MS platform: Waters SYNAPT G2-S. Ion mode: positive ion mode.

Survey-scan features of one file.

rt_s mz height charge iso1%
23 413.2658 5.7e2 - -
23 149.0973 2.0e2 - -
26 114.8939 8.5e2 - -
26 665.4583 2.1e2 - -
26 252.1701 2.1e2 - -
31 805.2320 2.7e2 - -
31 298.0462 2.5e2 - -
35 283.0472 5.4e2 - -
35 343.9901 4.3e2 - -
35 363.3117 4.1e2 - -
35 786.5906 3.7e2 - -
35 278.1082 3.2e2 - -
35 153.0915 3.0e2 - -
38 237.0783 4.3e2 - -
38 410.1849 4.2e2 - -
38 176.1277 2.9e2 - -
43 512.4103 4.4e2 - -
43 237.1605 3.9e2 - -
43 431.0870 3.6e2 - -
43 363.3054 3.6e2 - -
43 761.3846 3.5e2 - -
43 228.0998 2.3e2 - -
46 237.1955 6.6e2 - -
46 728.2262 4.3e2 - -
46 831.6910 2.9e2 - -
46 123.0558 2.2e2 - -
51 751.2359 1.1e3 - -
51 343.9938 4.0e2 - -
51 784.1408 3.1e2 - -
51 322.1347 3.0e2 - -
54 782.1478 1.2e3 - -
54 763.2205 8.6e2 - -
54 308.1866 8.5e2 - -
54 209.0125 3.5e2 - -
54 358.0112 3.3e2 - -
54 284.0233 2.8e2 - -
59 727.2162 8.0e2 - -
59 366.1633 3.7e2 - -
59 292.1909 3.6e2 - -
59 608.3789 3.2e2 - -
59 227.2005 3.2e2 - -
59 439.1894 3.1e2 - -
63 837.2409 7.0e2 - -
63 149.0451 3.7e2 - -
83 326.9649 1.8e3 - -
83 357.0130 1.8e3 - -
119 141.0700 1.7e3 - -
119 565.5542 1.6e3 - -
122 213.1639 1.8e3 - -
122 165.0697 1.5e3 - -
126 759.7973 1.7e3 - -
126 789.7634 1.7e3 - -
131 748.6125 1.8e3 - -
131 759.9142 1.1e3 - -
135 805.4926 1.6e3 - -
135 760.7859 1.4e3 - -
135 297.0456 1.4e3 - -
140 760.1365 1.7e3 - -
140 503.1059 1.3e3 - -
143 813.5298 1.7e3 - -
143 844.6504 1.6e3 - -
143 784.5194 1.5e3 - -
143 761.6581 1.4e3 - -
148 842.5086 1.5e3 - -
148 827.6962 1.2e3 - -
152 783.6366 1.8e3 - -
152 357.0125 1.6e3 - -
152 357.0664 1.1e3 - -
152 739.4621 1.1e3 - -
152 608.3889 1.1e3 - -
156 823.5528 1.9e3 - -
156 826.6067 1.8e3 - -
156 426.3563 1.6e3 - -
156 478.2612 8.2e2 - -
156 817.6536 7.2e2 - -
161 725.5527 1.3e3 - -
161 717.5873 1.2e3 - -
164 112.0875 1.9e3 - -
164 424.3408 1.5e3 - -
164 816.6099 1.4e3 - -
164 400.3409 1.2e3 - -
164 832.5205 1.2e3 - -
169 130.0867 1.8e3 - -
169 839.6419 1.6e3 - -
169 167.0821 1.5e3 - -
169 754.4742 1.5e3 - -
169 817.6052 1.5e3 - -
169 840.4312 1.4e3 - -
169 780.4827 1.3e3 - -
173 844.4604 1.3e3 - -
173 779.4810 1.0e3 - -
178 143.0304 1.7e3 - -
178 526.3259 1.4e3 - -
178 184.0970 1.3e3 - -
178 585.2885 1.1e3 - -
181 828.5417 1.7e3 - -
181 548.3646 1.5e3 - -
181 137.0459 1.4e3 - -
181 550.3270 1.3e3 1 52
181 172.1333 1.1e3 - -
